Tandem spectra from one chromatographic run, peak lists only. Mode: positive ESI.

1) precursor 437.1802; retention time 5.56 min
437.186 100
405.159 2
419.168 2
393.148 2
220.096 2
377.121 2
405.117 2
393.188 2
363.149 1
401.215 1
375.141 1
375.178 1
261.130 1
391.181 1
273.115 1
141.055 1
138.090 1
246.971 1

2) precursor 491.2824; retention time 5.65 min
491.284 100
459.171 3
285.181 2
447.195 2
473.223 1
431.185 1
284.177 1
431.135 1
246.743 1
198.109 1
453.087 1
109.064 1
231.136 1
250.107 1
291.091 1
81.010 1
317.802 1
160.157 1

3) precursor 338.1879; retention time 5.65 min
338.188 100
302.210 33
306.133 5
320.049 2
278.137 2
320.150 1
230.044 1
306.065 1
264.122 1
274.106 1
306.097 1
278.104 1
306.168 1

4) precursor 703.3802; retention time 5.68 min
703.378 100
190.122 46
248.127 35
615.361 26
220.133 19
616.364 10
249.130 5
191.126 5
307.163 4
533.283 2
155.069 2
534.280 2
221.135 2

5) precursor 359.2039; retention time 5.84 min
359.202 100
256.205 2
229.182 2

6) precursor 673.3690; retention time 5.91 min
673.367 100
176.106 52
585.351 37
586.354 22
206.117 9
234.112 8
177.110 7

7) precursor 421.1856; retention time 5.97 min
421.191 100
389.120 14
343.153 13
389.160 11
329.138 11
403.176 10
361.125 10
361.168 10
325.142 10
315.158 9
343.116 9
377.156 9
301.106 8
403.128 7
301.141 7
315.121 7
375.140 7
357.168 7

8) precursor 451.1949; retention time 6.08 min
419.126 100
407.163 85
389.155 74
433.146 50
391.136 49
373.163 48
391.179 46
419.171 46
213.092 39
355.153 37
303.121 37
337.142 36
147.080 34
313.142 34
295.133 34
349.167 33
199.076 33
311.204 31

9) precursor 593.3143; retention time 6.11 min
593.312 100
173.096 3
430.034 2
588.590 2
135.080 2
99.044 2
133.085 2
151.075 1
163.798 1
268.902 1
253.931 1
135.070 1
323.124 1
268.930 1
62.947 1
97.066 1
424.200 1
331.880 1

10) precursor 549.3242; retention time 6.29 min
549.332 100
531.340 17
517.171 6
505.197 4
531.192 4
521.189 3
518.163 3
489.170 3
236.128 3
163.074 2
229.123 2
141.055 2
269.116 2
365.182 2
139.076 2
207.101 2
267.137 2
245.080 2

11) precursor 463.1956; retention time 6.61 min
445.183 100
99.044 90
419.159 86
325.143 83
431.120 83
431.176 76
339.160 64
389.159 63
343.154 62
353.137 62
385.162 59
283.132 56
403.176 53
419.202 52
299.205 47
357.169 47
371.111 45
371.149 45

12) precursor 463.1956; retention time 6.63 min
463.202 100
431.173 7
431.118 5
445.184 5
385.164 4
371.149 4
403.176 4
325.142 4
419.164 3
357.132 3
269.117 3
121.101 3
161.096 3
343.153 3
339.158 3
343.116 3
329.137 3
389.159 3

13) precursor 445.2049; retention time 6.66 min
413.158 100
385.164 90
353.135 78
367.153 71
427.209 65
307.129 64
385.123 64
401.191 63
325.141 62
339.157 59
427.173 56
371.185 55
325.177 52
203.106 51
215.106 50
343.152 48
151.075 47
109.064 46

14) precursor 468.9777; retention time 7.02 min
468.977 100
174.067 13
169.013 6
175.075 5
186.015 2
326.950 1
342.072 1
300.971 1
324.062 1
176.079 1

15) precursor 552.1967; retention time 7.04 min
424.283 100
552.193 78
406.273 58
225.163 29
240.174 29
148.112 13
211.147 12
224.156 11
378.254 11
254.190 10
237.163 9
223.148 9
241.181 7
270.204 7
523.168 6
209.132 6
377.245 6
197.132 6

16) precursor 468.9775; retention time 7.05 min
468.976 100
174.067 11
169.013 5
175.075 5
186.015 2
342.072 1
326.950 1
300.971 1
324.062 1

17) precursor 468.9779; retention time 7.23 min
468.977 100
174.067 11
169.013 5
175.075 5
186.016 2
342.073 1
326.951 1
300.971 1
327.051 1

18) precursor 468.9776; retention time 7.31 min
468.977 100
174.067 12
169.013 5
175.075 5
186.015 2
326.950 1
342.073 1
300.971 1
324.062 1
327.051 1

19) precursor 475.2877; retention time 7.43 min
475.286 100
475.195 12
474.270 1

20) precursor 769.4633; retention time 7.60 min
769.461 100
709.439 46
710.443 31
691.427 14
692.435 7
751.452 6
673.413 5
752.444 3

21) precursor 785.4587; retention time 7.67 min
785.455 100
726.436 48
725.433 34
708.423 18
707.422 13
690.418 9
768.443 7
689.416 6
767.434 5
180.969 2
62.075 2
258.913 2
453.227 2

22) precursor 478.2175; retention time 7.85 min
112.112 100
350.304 46
478.217 25
238.216 7
332.293 5

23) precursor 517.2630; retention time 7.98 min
517.262 100
485.216 1
147.116 1
165.090 1
503.995 1
473.207 1
233.114 1
167.069 1
149.095 1
159.115 1
189.090 1
133.100 1
163.111 1
159.079 1
283.167 1
271.168 1
325.143 1
247.093 1

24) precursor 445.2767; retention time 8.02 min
275.109 100
413.148 57
385.163 54
367.192 53
413.202 53
427.210 46
371.149 41
401.191 41
353.137 41
161.096 39
381.206 38
385.199 38
325.179 38
173.096 37
325.142 36
215.107 36
349.140 34
427.169 33

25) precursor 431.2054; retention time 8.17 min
431.202 100
371.183 10
399.178 8
353.173 7
371.147 6
339.159 6
311.163 5
325.179 5
177.090 5
413.191 5
343.152 4
311.126 4
151.075 4
283.132 4
297.147 4
399.138 4
225.127 4
293.152 4

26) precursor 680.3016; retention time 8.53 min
534.376 100
552.386 53
680.300 51
156.101 48
310.200 32
516.368 31
282.205 19
478.349 17
662.278 15
460.341 14
196.133 12
322.240 7
292.192 7
606.268 6
438.109 6
264.194 6
331.160 5
158.800 5

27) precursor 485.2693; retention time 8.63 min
285.241 100
139.015 26
285.760 22
426.167 19
423.295 16
197.834 15
289.135 14
186.096 14
60.927 13
63.965 12
50.998 12
58.988 12
81.985 11

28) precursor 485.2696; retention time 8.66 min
285.242 100
139.015 22
286.245 11
213.052 9
405.239 5
201.034 3

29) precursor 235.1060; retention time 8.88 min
235.106 100
151.039 51
111.053 21
152.042 3

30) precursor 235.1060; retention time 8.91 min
235.106 100
151.039 45
111.053 17

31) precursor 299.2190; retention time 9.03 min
299.349 100
298.346 25
299.219 14
299.079 5
299.106 2
298.078 1

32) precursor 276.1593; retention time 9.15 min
276.093 100
275.999 42
276.159 34
275.081 8
276.201 3

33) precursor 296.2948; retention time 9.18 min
296.294 100
296.061 41
296.112 6
295.049 1

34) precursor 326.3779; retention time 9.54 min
326.377 100
326.107 23
326.010 6
326.213 4
326.180 2
325.096 1

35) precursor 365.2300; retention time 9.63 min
365.231 100
121.101 3
95.085 2
305.187 2
347.198 2
323.162 2
269.151 2
109.101 2
305.149 2
323.200 2
185.095 2
187.110 2
291.133 2
263.142 2
291.172 2
329.171 2
315.192 2
133.100 2

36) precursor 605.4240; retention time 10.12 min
605.424 100
133.100 3
147.079 3
306.250 3
151.074 2
109.100 2
89.059 2
289.139 2
433.252 2
135.080 2
551.833 2
80.944 2
362.794 2
74.951 2
184.072 2
95.085 2
220.089 2
73.874 2

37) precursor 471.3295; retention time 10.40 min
471.326 100
109.101 4
455.998 4
95.086 3
107.086 3
149.132 3
231.139 3
121.101 3
435.272 3
145.102 3
453.335 3
439.280 3
125.096 3
233.155 3
163.112 2
135.080 2
123.117 2
189.091 2

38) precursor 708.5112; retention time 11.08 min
551.326 100
495.264 91
607.388 32
227.200 7
439.201 7
663.451 4

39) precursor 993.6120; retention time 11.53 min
993.606 100
481.274 18
535.323 13
681.372 10
419.713 7
759.616 7
152.852 7
90.877 6
680.884 6
150.808 6
385.727 6
283.316 6
450.745 6
90.960 6
912.291 6
629.272 6
75.057 6
582.723 6

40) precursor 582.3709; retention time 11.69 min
537.310 100
467.232 63
397.155 17
327.077 5

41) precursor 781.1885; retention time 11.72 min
781.185 100
721.482 17
469.272 9
470.278 6
383.968 4
264.957 4
633.768 4
319.314 3
547.849 3
544.877 3
164.919 3
69.933 3
483.364 3
94.978 3

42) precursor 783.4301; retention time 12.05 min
555.219 100
783.426 45
556.222 20
270.985 11
273.179 9
329.026 5

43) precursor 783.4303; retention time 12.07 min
555.219 100
783.427 44
556.222 21
270.985 10
273.180 9
329.026 4

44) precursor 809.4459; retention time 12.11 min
555.219 100
809.441 72
581.234 54
270.985 17
299.195 10
329.027 9
273.180 7
288.997 4

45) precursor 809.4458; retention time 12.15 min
555.219 100
809.441 72
581.234 56
270.985 16
299.195 10
329.026 10
273.179 8
556.221 7
288.995 4

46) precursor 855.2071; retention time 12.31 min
855.202 100
629.410 24
371.219 14
355.222 13
333.240 8
699.264 6
339.691 5
297.183 5
521.153 5
122.128 5
555.551 5
60.901 5
320.179 5
514.036 5
356.167 5
519.031 5
479.022 5
107.881 5

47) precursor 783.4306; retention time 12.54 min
555.219 100
783.426 43
273.179 12
270.984 11
329.025 5
198.974 3

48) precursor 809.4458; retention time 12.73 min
555.219 100
809.442 88
581.233 83
270.985 23
273.179 11
329.025 11
299.195 10
288.993 6
431.492 3

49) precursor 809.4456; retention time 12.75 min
555.218 100
581.234 82
809.442 72
270.985 23
299.193 12
329.026 10
273.181 9
308.026 4
753.960 4
657.831 4

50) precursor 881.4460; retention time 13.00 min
603.219 100
605.234 70
881.442 61
270.985 26
323.195 18
329.027 16
321.180 13
604.218 8
606.232 5
288.995 4
487.361 4
323.085 3

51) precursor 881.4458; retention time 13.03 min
603.218 100
605.234 75
881.442 62
270.985 27
323.194 16
329.027 16
321.178 15
604.223 9
606.238 7
288.996 6

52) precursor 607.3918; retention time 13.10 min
467.233 100
537.312 100
397.156 41
327.077 11
495.260 9
198.193 5
239.042 5
528.295 5
250.164 5
160.797 5
87.918 4
257.874 4
261.321 4
146.913 4
153.917 4
138.954 4
73.906 4
62.884 4

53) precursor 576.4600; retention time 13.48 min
576.467 100
348.250 34
334.241 11
352.248 4
274.946 3
355.904 2
340.178 2
328.725 2
303.723 2
164.095 2
331.180 2
90.057 2
456.360 2
108.924 2
503.003 2
112.870 2
101.125 2
106.074 2

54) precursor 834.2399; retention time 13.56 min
239.094 100
299.061 98
355.069 74
167.055 59
357.067 58
301.058 51
300.061 40
359.027 37
356.070 36
361.024 34
225.042 26
91.057 25
285.008 25
240.096 24
360.028 23
241.091 20
373.079 19
149.044 19

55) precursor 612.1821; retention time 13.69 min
357.066 100
239.094 62
355.068 60
301.058 40
91.057 37
299.060 33
356.070 33
167.054 32
375.077 27
241.091 26
420.991 24
300.062 23
285.007 21
240.094 19
303.018 19
373.078 17
114.073 15
287.011 15

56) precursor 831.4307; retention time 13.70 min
555.219 100
831.425 74
603.218 69
270.985 19
556.222 16
329.026 13
321.178 12
604.222 12
273.179 8
288.997 4

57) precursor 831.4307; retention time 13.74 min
555.219 100
831.426 81
603.218 69
270.985 20
321.178 13
329.026 11
273.178 10
604.217 4
556.217 4
288.996 3

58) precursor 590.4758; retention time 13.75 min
590.483 100
348.249 25
294.708 5
485.198 5
88.983 5
142.967 5
312.123 5
63.057 5
266.927 4
555.275 4
141.930 4
198.827 4
156.181 4
194.825 4
169.845 4
96.106 4
368.397 4
363.257 4

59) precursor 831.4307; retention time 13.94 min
555.217 100
831.421 98
603.220 73
283.018 44
270.983 20
198.973 17
329.023 14
321.176 13
220.078 10
568.969 7
293.364 7
650.114 7
273.177 7
223.833 7
422.031 6
92.959 6
68.041 6
520.970 6

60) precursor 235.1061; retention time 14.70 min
235.106 100
151.039 51
111.053 17
179.106 7
175.075 5
217.122 5
207.053 4
161.096 4
175.112 4
193.085 4
189.127 3
189.091 3
217.086 3
207.102 3
193.122 3
161.060 3
151.075 3
203.070 2

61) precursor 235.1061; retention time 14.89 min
235.105 100
151.038 47
111.053 19
179.106 9
175.075 6
217.121 5
217.084 5
189.090 5
175.111 5
189.126 4
207.100 4
161.095 3
203.069 3
203.106 3
147.080 3
207.052 3
193.085 2
161.132 2

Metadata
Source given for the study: environmental samples
MS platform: LTQ Orbitrap Elite
Study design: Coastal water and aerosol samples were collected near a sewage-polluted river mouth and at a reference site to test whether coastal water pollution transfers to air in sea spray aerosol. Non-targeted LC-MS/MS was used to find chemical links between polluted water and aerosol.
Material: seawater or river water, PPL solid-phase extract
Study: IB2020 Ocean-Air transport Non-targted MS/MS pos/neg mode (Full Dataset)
